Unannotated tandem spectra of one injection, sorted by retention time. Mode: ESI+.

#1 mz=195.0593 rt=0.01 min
83.012/67 | 110.029/256 | 123.003/155 | 138.029/999 | 139.032/58 | 195.059/283

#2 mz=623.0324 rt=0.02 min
289.925/50 | 331.940/77 | 351.945/59 | 353.943/43 | 393.959/151 | 395.954/44 | 413.968/108 | 415.962/95 | 455.980/142 | 475.986/197 | 477.983/342 | 540.003/865 | 541.004/89 | 558.013/266 | 623.032/999

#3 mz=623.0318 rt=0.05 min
289.926/42 | 331.939/71 | 351.947/55 | 393.959/130 | 413.967/90 | 415.963/107 | 455.980/120 | 475.987/161 | 477.984/307 | 478.982/41 | 540.003/772 | 541.004/86 | 558.015/265 | 623.032/999

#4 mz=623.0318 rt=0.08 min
289.923/47 | 331.940/90 | 351.947/63 | 393.961/132 | 413.968/106 | 415.963/131 | 455.980/146 | 457.975/45 | 475.987/179 | 477.983/314 | 540.003/850 | 541.004/96 | 558.014/290 | 559.017/40 | 623.032/999

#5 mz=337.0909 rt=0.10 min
98.931/133 | 101.905/149 | 116.946/62 | 119.920/61 | 138.028/222 | 160.986/68 | 162.985/121 | 181.001/95 | 190.995/140 | 195.031/59 | 195.060/999 | 196.054/56 | 204.995/56 | 230.995/74 | 250.955/55 | 251.033/64 | 252.944/139 | 256.940/61 | 272.993/66 | 274.954/140 | 286.055/64 | 292.968/233 | 313.078/68 | 337.086/276

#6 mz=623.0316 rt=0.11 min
289.925/47 | 331.939/67 | 351.948/61 | 353.943/45 | 393.960/136 | 413.967/94 | 415.962/128 | 455.979/132 | 457.977/50 | 475.987/189 | 477.983/310 | 540.003/866 | 541.005/78 | 558.015/305 | 559.019/39 | 623.032/999

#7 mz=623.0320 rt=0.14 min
289.925/43 | 331.940/60 | 351.945/58 | 353.942/46 | 393.960/119 | 413.968/88 | 415.963/119 | 455.980/135 | 457.977/38 | 475.987/159 | 477.984/304 | 540.003/822 | 541.005/87 | 558.014/295 | 623.032/999

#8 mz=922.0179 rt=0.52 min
195.063/53 | 217.045/58 | 644.009/65 | 922.018/999

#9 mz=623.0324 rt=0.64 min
289.925/59 | 329.944/42 | 331.937/89 | 351.946/71 | 353.942/43 | 393.960/187 | 413.967/122 | 415.962/142 | 455.980/139 | 457.978/50 | 475.988/201 | 477.984/375 | 540.002/887 | 541.003/111 | 558.013/309 | 623.032/999

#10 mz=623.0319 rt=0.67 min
331.939/69 | 351.947/62 | 353.943/49 | 393.960/138 | 413.969/99 | 415.963/98 | 455.981/154 | 457.976/40 | 475.987/178 | 477.983/301 | 540.002/813 | 541.006/89 | 558.014/263 | 623.033/999

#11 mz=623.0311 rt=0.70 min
289.927/39 | 331.940/72 | 351.947/55 | 393.959/167 | 413.968/101 | 415.963/105 | 455.980/141 | 457.977/41 | 475.989/178 | 477.983/302 | 540.002/872 | 541.007/96 | 558.014/292 | 623.032/999

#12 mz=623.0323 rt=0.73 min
289.925/46 | 331.939/71 | 351.946/71 | 393.960/132 | 413.969/107 | 415.962/105 | 455.980/146 | 457.974/47 | 475.988/171 | 477.984/300 | 540.003/799 | 541.006/100 | 558.013/293 | 559.018/40 | 623.032/999

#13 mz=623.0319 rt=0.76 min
289.926/41 | 331.938/70 | 351.948/49 | 393.960/162 | 413.966/106 | 415.963/101 | 455.978/157 | 457.977/40 | 475.987/156 | 477.983/343 | 540.003/858 | 541.003/96 | 558.013/314 | 623.032/999

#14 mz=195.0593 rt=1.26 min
83.012/77 | 110.029/246 | 123.003/147 | 138.029/999 | 139.032/61 | 195.059/294

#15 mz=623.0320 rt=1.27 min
289.924/41 | 331.939/76 | 351.947/63 | 353.944/40 | 393.960/146 | 413.968/123 | 415.964/128 | 455.980/163 | 457.979/47 | 475.987/187 | 477.983/330 | 540.003/896 | 541.005/81 | 558.014/315 | 623.031/999

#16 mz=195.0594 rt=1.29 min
83.011/68 | 110.029/236 | 123.003/136 | 138.029/999 | 139.032/61 | 195.059/279

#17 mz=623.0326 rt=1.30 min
289.926/52 | 331.939/80 | 351.947/61 | 353.943/42 | 393.960/131 | 413.968/89 | 415.964/103 | 455.979/169 | 457.977/47 | 475.988/172 | 477.984/310 | 540.003/817 | 541.004/92 | 558.015/309 | 623.033/999

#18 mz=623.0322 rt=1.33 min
289.926/50 | 331.940/72 | 351.946/50 | 393.960/132 | 413.968/95 | 415.963/116 | 455.981/161 | 475.988/180 | 477.984/326 | 540.002/795 | 541.006/96 | 558.015/271 | 623.032/999

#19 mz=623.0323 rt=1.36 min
289.923/50 | 331.940/91 | 351.947/61 | 353.943/40 | 393.960/182 | 413.966/117 | 415.962/110 | 455.981/155 | 457.975/53 | 475.987/173 | 477.983/294 | 540.002/881 | 541.005/75 | 558.013/274 | 623.031/999

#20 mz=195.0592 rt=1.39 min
83.012/69 | 110.029/232 | 123.003/136 | 138.029/999 | 139.032/52 | 195.059/278

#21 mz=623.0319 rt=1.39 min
289.924/48 | 331.938/87 | 351.947/80 | 353.945/44 | 393.960/163 | 413.966/113 | 415.963/111 | 455.980/145 | 475.986/167 | 477.983/329 | 540.002/837 | 541.004/93 | 558.014/275 | 623.032/999

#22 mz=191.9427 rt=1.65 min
83.012/43 | 110.028/202 | 123.003/108 | 138.029/999

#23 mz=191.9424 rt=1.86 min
83.011/48 | 110.029/225 | 123.002/138 | 138.029/999

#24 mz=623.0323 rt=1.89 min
289.926/36 | 331.938/79 | 351.945/53 | 393.960/128 | 413.968/107 | 415.963/90 | 455.981/150 | 457.978/43 | 475.987/178 | 477.984/302 | 540.003/735 | 541.006/85 | 558.016/297 | 623.032/999

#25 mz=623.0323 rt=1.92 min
331.938/57 | 351.946/55 | 353.943/42 | 393.961/127 | 413.967/73 | 415.962/110 | 455.980/145 | 457.977/44 | 475.986/149 | 477.983/306 | 540.003/804 | 541.006/73 | 558.013/239 | 623.032/999

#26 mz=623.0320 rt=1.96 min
289.925/46 | 331.941/66 | 351.947/47 | 393.958/160 | 413.967/104 | 415.963/105 | 455.979/140 | 457.977/51 | 475.987/178 | 477.983/318 | 540.003/831 | 541.003/75 | 558.014/268 | 623.032/999

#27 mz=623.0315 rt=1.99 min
289.923/53 | 331.939/85 | 351.947/61 | 393.959/149 | 413.966/107 | 415.963/108 | 455.980/110 | 457.975/39 | 475.987/166 | 477.983/289 | 540.003/786 | 541.003/91 | 558.013/279 | 623.032/999

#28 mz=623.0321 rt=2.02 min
289.924/47 | 331.940/62 | 351.946/52 | 393.962/132 | 413.968/105 | 415.963/105 | 455.979/126 | 475.988/173 | 477.983/310 | 478.982/42 | 540.003/821 | 541.004/77 | 558.013/294 | 623.033/999

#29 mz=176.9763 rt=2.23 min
88.991/211 | 91.007/227 | 97.946/247 | 98.930/999 | 101.977/270 | 107.933/799 | 108.002/518 | 110.984/202 | 111.012/565 | 115.985/309 | 116.944/736 | 120.990/191 | 125.948/390 | 126.990/202 | 130.030/259 | 132.042/272 | 133.017/216 | 133.038/286 | 134.956/325 | 135.028/343 | 139.966/958 | 143.959/252 | 144.003/472 | 148.042/613 | 149.046/704 | 152.969/357 | 153.008/313 | 157.979/198

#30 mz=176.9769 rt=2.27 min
65.912/111 | 91.008/145 | 93.009/107 | 96.002/176 | 98.932/714 | 106.979/111 | 107.931/370 | 108.002/391 | 110.029/284 | 110.984/238 | 111.013/999 | 116.944/579 | 124.991/116 | 125.947/252 | 130.028/98 | 132.921/188 | 133.013/248 | 134.961/137 | 136.037/107 | 139.961/162 | 143.963/191 | 144.001/159 | 146.023/137 | 148.044/278 | 149.046/292 | 151.059/101 | 157.980/134 | 160.047/108

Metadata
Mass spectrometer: impact HD
Preparation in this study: Extraction with 50% methanol-water; UPLC with Kinetex 1.7 um C18 column (50x2.1 mm); Bruker Maxis Impact Q-TOF, ESI positive mode, MS/MS.
Run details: run type: pooled QC
Study: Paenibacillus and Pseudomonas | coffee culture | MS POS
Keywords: Coffee, Microbial culture
